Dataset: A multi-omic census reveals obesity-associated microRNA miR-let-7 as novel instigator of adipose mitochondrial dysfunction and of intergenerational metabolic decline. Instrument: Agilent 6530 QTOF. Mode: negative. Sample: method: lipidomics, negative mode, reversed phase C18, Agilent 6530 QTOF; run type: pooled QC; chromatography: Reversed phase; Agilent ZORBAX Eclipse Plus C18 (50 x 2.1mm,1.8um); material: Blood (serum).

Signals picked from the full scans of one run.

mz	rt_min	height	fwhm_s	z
750.732	9.78	1.9e3	9	1
253.031	9.78	1.8e3	9	-
311.168	9.78	1.7e3	24	-
238.997	9.78	1.4e3	10	-
731.012	9.78	1.3e3	33	-
171.096	9.79	1.3e3	7	-
269.243	9.79	1.3e3	9	-
390.001	9.79	1.2e3	2	-
217.122	9.80	2.5e3	11	-
376.101	9.80	2.2e3	85	-
409.307	9.80	1.4e3	3	-
181.069	9.80	1.3e3	16	-
219.009	9.80	1.2e3	5	-
155.001	9.81	2.6e3	42	-
297.082	9.82	1.5e3	23	-
155.030	9.82	1.5e3	3	-
171.099	9.82	1.3e3	4	-
356.965	9.83	1.5e3	63	-
365.029	9.85	2.1e3	19	-
233.032	9.85	1.4e3	7	-
499.034	9.85	1.3e3	13	-
447.022	9.85	1.8e3	5	-
307.027	9.87	1.7e3	39	-
233.027	9.87	1.3e3	4	-
195.087	9.87	1.1e3	4	-
274.963	9.88	1.5e3	31	-
642.995	9.88	1.4e3	78	-
383.170	9.88	1.4e3	9	-
321.001	9.89	3.0e3	97	-
225.017	9.89	1.8e3	15	-
301.006	9.89	1.5e3	6	-
499.166	9.89	1.4e3	7	-
134.046	9.89	1.4e3	51	-
367.004	9.89	1.4e3	5	-
319.230	9.89	1.2e3	24	-
146.968	9.89	1.1e3	4	-
447.031	9.90	2.1e3	7	-
203.028	9.90	1.7e3	26	-
389.026	9.90	1.5e3	10	-
375.179	9.90	1.2e3	5	-
202.030	9.90	1.6e3	8	-
423.131	9.90	1.4e3	16	-
684.979	9.90	1.4e3	68	-
227.200	9.90	1.1e3	21	-
608.992	9.92	1.9e3	51	-
288.012	9.92	1.8e3	5	-
364.974	9.92	1.3e3	3	-
202.035	9.92	1.2e3	6	-
403.123	9.94	1.4e3	4	-
146.971	9.94	1.2e3	11	-
766.979	9.94	1.1e3	20	-
225.995	9.94	1.1e3	13	-
311.165	9.95	1.2e3	4	-
526.989	9.95	2.2e3	62	-
299.143	9.95	1.6e3	5	-
240.981	9.95	1.2e3	5	-
421.159	9.96	1.2e3	8	-
792.858	9.96	1.2e3	22	-
581.020	9.96	1.1e3	22	-
396.986	9.97	1.1e3	18	-
284.989	9.98	1.3e3	8	-
238.999	9.98	1.3e3	4	-
766.984	9.98	1.2e3	9	-
499.170	9.98	1.1e3	15	-
383.012	9.99	1.1e3	6	-
520.965	9.99	1.6e3	3	-
337.230	9.99	1.4e3	23	-
489.284	9.99	1.3e3	14	-
731.008	9.99	1.3e3	8	-
240.978	10.00	1.8e3	6	-
499.027	10.00	1.3e3	4	-
469.204	10.00	1.2e3	9	-
157.121	10.00	1.1e3	23	-
341.110	10.01	1.9e3	34	-
253.033	10.01	1.8e3	7	-
745.002	10.01	1.5e3	36	-
780.742	10.01	1.3e3	8	-
401.136	10.01	1.2e3	14	-
389.030	10.02	1.3e3	7	-
375.177	10.02	1.2e3	11	-
159.076	10.03	2.3e3	7	-
225.017	10.03	1.8e3	5	-
523.002	10.03	1.6e3	21	-
269.246	10.03	1.1e3	8	-
101.000	10.04	2.1e3	10	-
499.035	10.04	1.5e3	36	-
467.303	10.04	1.1e3	20	-
155.001	10.04	2.6e3	3	-
826.995	10.04	1.1e3	14	-
192.960	10.04	1.1e3	43	-
203.103	10.05	1.1e3	23	-
283.032	10.06	3.1e3	33	-
669.005	10.06	2.0e3	97	1
1020.886	10.07	1.4e3	4	1
379.088	10.07	1.2e3	6	-
430.155	10.07	1.1e3	88	-
581.035	10.09	1.4e3	5	-
529.023	10.09	1.2e3	7	-
285.008	10.09	1.1e3	5	-
389.027	10.10	1.4e3	7	-
301.005	10.10	1.3e3	3	-
225.996	10.10	1.1e3	15	-
375.181	10.11	1.1e3	3	-
297.081	10.13	1.7e3	11	-
142.116	10.13	1.3e3	4	-
440.999	10.14	2.2e3	75	-
520.967	10.14	1.6e3	20	-
560.992	10.14	1.4e3	97	-
181.069	10.14	1.4e3	8	-
465.013	10.14	1.2e3	45	-
284.266	10.14	1.2e3	50	-
401.140	10.14	1.1e3	8	-
225.016	10.14	1.8e3	3	-
217.122	10.15	2.7e3	48	-
403.118	10.15	1.2e3	10	-
234.977	10.15	1.1e3	47	-
155.030	10.16	1.4e3	4	-
319.232	10.16	1.1e3	14	-
704.006	10.16	1.1e3	88	-
522.997	10.17	1.5e3	3	-
489.285	10.17	1.3e3	27	-
375.176	10.17	1.2e3	3	-
447.028	10.19	2.1e3	12	-
299.143	10.19	1.4e3	4	-
239.000	10.19	1.3e3	13	-
269.089	10.19	2.5e3	104	-
511.016	10.19	1.2e3	50	-
423.131	10.20	1.6e3	8	-
337.230	10.20	1.3e3	13	-
269.245	10.20	1.1e3	5	-
687.004	10.21	1.5e3	7	-
421.155	10.21	1.4e3	10	-
285.025	10.21	1.4e3	3	-
859.013	10.21	1.1e3	22	-
375.179	10.22	1.7e3	10	-
353.204	10.22	1.4e3	8	-
302.999	10.22	1.4e3	7	-
202.031	10.22	1.3e3	17	-
838.782	10.22	1.2e3	6	1
396.984	10.22	1.1e3	17	-
155.001	10.23	3.0e3	9	-
139.007	10.23	1.3e3	41	-
499.168	10.23	1.2e3	21	-
381.226	10.23	1.1e3	9	-
794.759	10.23	1.7e3	8	1
365.029	10.24	2.2e3	16	-
366.994	10.24	1.3e3	4	-
464.139	10.24	1.2e3	6	-
827.006	10.24	1.1e3	12	-
202.985	10.25	1.2e3	8	-
155.005	10.26	2.9e3	4	-
447.025	10.26	2.1e3	6	-
892.828	10.26	1.4e3	6	1
220.999	10.27	1.8e3	23	-
744.995	10.27	1.4e3	4	-
456.022	10.27	1.1e3	37	-
493.020	10.27	1.1e3	26	-
256.235	10.28	1.8e3	5	-
240.979	10.28	1.7e3	38	-
447.031	10.29	1.9e3	6	-
663.023	10.29	1.2e3	9	-
113.072	10.30	2.9e3	20	-
353.206	10.30	1.5e3	11	-
195.084	10.30	1.3e3	6	-
242.063	10.30	1.1e3	5	-
378.100	10.30	1.1e3	4	-
469.206	10.31	1.2e3	5	-
710.023	10.32	1.8e3	87	-
421.159	10.32	1.6e3	6	-
225.995	10.32	1.3e3	2	-
303.001	10.33	1.4e3	12	-
182.989	10.33	1.3e3	8	-
379.088	10.33	1.1e3	6	-
269.088	10.33	2.4e3	3	-
159.076	10.34	2.0e3	4	-
523.001	10.34	1.6e3	12	-
367.000	10.34	1.5e3	9	-
581.027	10.34	1.2e3	9	-
553.023	10.34	1.1e3	27	-
440.997	10.35	2.0e3	6	-
311.168	10.36	1.4e3	21	-
642.996	10.37	1.6e3	27	-
238.997	10.37	1.5e3	11	-
467.306	10.37	1.3e3	3	-
227.200	10.37	1.2e3	29	-
225.018	10.38	1.7e3	4	-
192.959	10.38	1.3e3	43	-
613.004	10.38	2.8e3	203	-
101.001	10.38	2.5e3	20	-
203.029	10.38	1.6e3	5	-
179.057	10.38	1.6e3	74	-
159.112	10.38	1.4e3	4	-
253.031	10.39	2.3e3	19	-
387.228	10.40	1.4e3	4	-
375.181	10.40	1.4e3	4	-
581.036	10.40	1.3e3	3	-
171.098	10.40	1.2e3	3	-
396.987	10.40	1.1e3	8	-
288.018	10.41	2.1e3	5	-
421.153	10.41	1.5e3	2	-
353.202	10.42	1.7e3	32	-
240.981	10.42	1.6e3	9	-
745.008	10.42	1.3e3	7	-
403.119	10.42	1.2e3	12	-
464.142	10.42	1.2e3	7	-
225.022	10.43	1.7e3	4	-
202.035	10.43	1.4e3	5	-
337.233	10.43	1.3e3	6	-
225.998	10.43	1.2e3	6	-
382.133	10.43	1.1e3	32	-
961.032	10.43	1.1e3	22	-
482.151	10.43	1.8e3	145	-
663.015	10.44	1.1e3	7	-
465.018	10.45	1.2e3	7	-
1048.927	10.45	1.1e3	3	1
203.101	10.45	1.1e3	21	-
169.063	10.46	1.1e3	6	-
181.070	10.47	1.4e3	26	-
826.996	10.47	1.1e3	13	-
447.027	10.48	2.1e3	11	-
605.004	10.48	1.7e3	17	-
581.025	10.48	1.5e3	7	-
265.148	10.48	2.7e3	65	-
358.997	10.48	2.6e3	250	-
337.232	10.48	1.4e3	12	-
299.142	10.48	1.4e3	5	-
321.001	10.49	2.8e3	45	-
523.003	10.49	1.8e3	56	-
142.116	10.49	1.2e3	20	-
529.020	10.49	1.2e3	4	-
932.868	10.49	1.1e3	3	-
253.032	10.50	2.3e3	35	-
219.005	10.50	1.7e3	22	-
150.999	10.50	1.5e3	76	-
389.028	10.51	1.6e3	22	-
421.157	10.51	1.4e3	9	-
464.136	10.51	1.1e3	8	-
159.076	10.52	2.2e3	8	-
155.029	10.52	1.6e3	4	-
146.970	10.52	1.2e3	15	-
203.030	10.53	1.7e3	4	-
487.307	10.54	1.2e3	5	-
100.999	10.55	2.2e3	16	-
288.016	10.55	2.0e3	3	-
827.004	10.55	1.2e3	4	-
401.136	10.55	1.1e3	13	-
307.027	10.56	1.8e3	22	-
469.207	10.56	1.4e3	6	-
234.975	10.56	1.2e3	13	-
134.045	10.56	1.1e3	4	-
198.976	10.57	1.6e3	15	-
156.027	10.57	1.2e3	41	-
745.001	10.58	1.2e3	9	-
142.119	10.58	1.1e3	4	-
1037.007	10.58	1.1e3	12	-
447.030	10.59	2.2e3	5	-
301.007	10.59	1.4e3	3	-
581.025	10.59	1.4e3	6	-
381.164	10.59	1.2e3	3	-
777.614	10.59	1.1e3	20	-
297.083	10.60	1.6e3	26	-
202.032	10.60	1.3e3	9	-
489.281	10.60	1.3e3	6	-
520.967	10.61	1.8e3	19	-
155.005	10.62	2.8e3	4	-
269.243	10.62	1.5e3	11	-
908.994	10.62	1.1e3	55	-
955.025	10.62	1.4e3	76	-
137.032	10.62	1.1e3	8	-
622.001	10.62	1.1e3	38	-
155.001	10.63	2.7e3	16	-
375.177	10.63	1.3e3	17	-
396.985	10.63	1.1e3	4	-
465.013	10.64	1.3e3	23	-
376.101	10.65	1.7e3	16	-
839.025	10.65	1.1e3	35	-
920.865	10.66	1.7e3	10	1
307.998	10.66	1.2e3	5	-
687.005	10.67	1.4e3	42	-
553.029	10.67	1.3e3	5	-
822.789	10.67	1.3e3	8	1
921.863	10.67	1.1e3	3	-
171.135	10.67	1.1e3	4	-
102.932	10.67	1.3e3	5	-
463.186	10.67	1.1e3	5	-
225.020	10.68	1.9e3	7	-
467.304	10.68	1.2e3	17	-
447.022	10.69	2.3e3	6	-
182.990	10.69	1.2e3	19	-
440.999	10.71	2.1e3	41	-
792.866	10.71	1.9e3	4	-
203.028	10.71	1.8e3	27	-
1062.006	10.71	1.3e3	45	-
384.934	10.71	1.1e3	5	-
299.190	10.71	1.1e3	4	-
983.004	10.72	2.4e3	24	-
415.306	10.72	1.5e3	91	-
965.996	10.72	1.4e3	27	-
233.031	10.72	1.4e3	40	-
449.002	10.72	2.3e3	92	-
423.132	10.72	1.6e3	16	-
469.204	10.72	1.4e3	3	-
447.029	10.73	2.2e3	11	-
367.001	10.73	1.5e3	6	-
282.978	10.73	1.4e3	5	-
472.005	10.73	1.3e3	45	-
113.072	10.75	3.0e3	36	-
101.002	10.75	2.4e3	15	-
288.012	10.75	2.3e3	3	-
340.124	10.75	1.6e3	69	-
605.000	10.75	1.5e3	9	-
227.200	10.75	1.2e3	9	-
827.003	10.75	1.2e3	36	-
303.000	10.75	1.2e3	17	-
161.043	10.75	1.2e3	28	-
146.974	10.75	1.1e3	8	-
356.966	10.76	1.6e3	25	-
225.996	10.76	1.2e3	28	-
155.005	10.77	3.1e3	4	-
240.097	10.77	1.6e3	28	-
635.029	10.77	1.2e3	5	-
220.999	10.78	1.8e3	23	-
219.005	10.78	1.5e3	18	-
308.000	10.78	1.1e3	4	-
551.214	10.78	1.1e3	7	-
269.246	10.78	1.1e3	13	-
159.076	10.79	2.3e3	11	-
605.005	10.79	1.7e3	44	-
366.997	10.79	1.3e3	3	-
297.244	10.79	1.2e3	7	-
554.009	10.79	1.1e3	31	-
155.028	10.80	1.7e3	3	-
471.028	10.80	1.5e3	59	-
202.032	10.80	1.4e3	10	-
174.002	10.80	1.4e3	46	-
553.030	10.80	1.2e3	3	-
465.016	10.80	1.2e3	18	-
504.132	10.80	1.2e3	49	-
478.990	10.81	1.7e3	59	-
792.860	10.81	1.4e3	19	-
745.001	10.81	1.3e3	4	-
423.141	10.81	1.2e3	2	-
233.028	10.81	1.2e3	12	-
381.166	10.81	1.2e3	3	-
307.027	10.81	2.0e3	18	-
102.933	10.81	1.3e3	10	-
401.139	10.81	1.2e3	15	-
142.118	10.81	1.1e3	6	-
489.285	10.82	1.4e3	12	-
859.010	10.82	1.2e3	53	-
307.997	10.83	1.2e3	5	-
383.012	10.84	1.1e3	63	-
217.122	10.86	2.6e3	2	-
301.011	10.86	1.3e3	3	-
499.172	10.86	1.1e3	5	-
401.133	10.86	1.2e3	9	-
635.037	10.87	1.3e3	3	-
663.022	10.87	1.1e3	10	-
239.001	10.87	1.1e3	3	-
299.143	10.88	1.5e3	5	-
282.254	10.88	1.4e3	6	-
423.137	10.89	1.4e3	4	-
553.019	10.89	1.2e3	7	-
274.962	10.89	1.2e3	13	-
203.103	10.89	1.1e3	7	-
179.060	10.90	1.4e3	5	-
182.991	10.90	1.3e3	13	-
365.030	10.91	2.2e3	45	-
225.023	10.91	1.9e3	13	-
238.999	10.91	1.6e3	7	-
529.018	10.91	1.4e3	8	-
793.007	10.91	1.2e3	9	-
745.011	10.91	1.2e3	6	-
865.019	10.91	1.2e3	49	-
309.174	10.91	2.4e3	117	-
447.022	10.91	2.2e3	5	-
381.231	10.91	1.3e3	11	-
101.018	10.92	1.9e3	7	-
375.178	10.92	1.4e3	20	-
171.098	10.92	1.4e3	12	-
337.224	10.92	1.3e3	5	-
611.010	10.93	1.1e3	5	-
553.030	10.94	1.5e3	27	-
212.098	10.94	1.2e3	11	-
629.017	10.95	1.2e3	22	-
915.010	10.95	1.2e3	45	-
948.987	10.96	1.4e3	3	-
560.999	10.96	1.2e3	4	-
908.994	10.96	1.1e3	17	-
373.197	10.96	1.1e3	3	-
219.008	10.96	1.5e3	24	-
381.226	10.96	1.2e3	15	-
401.137	10.96	1.2e3	4	-
339.203	10.96	1.2e3	7	-
635.029	10.96	1.1e3	6	-
240.982	10.97	1.2e3	3	-
813.010	10.97	1.2e3	65	-
611.004	10.98	1.2e3	3	-
422.999	10.98	1.2e3	6	-
772.997	10.99	1.7e3	68	-
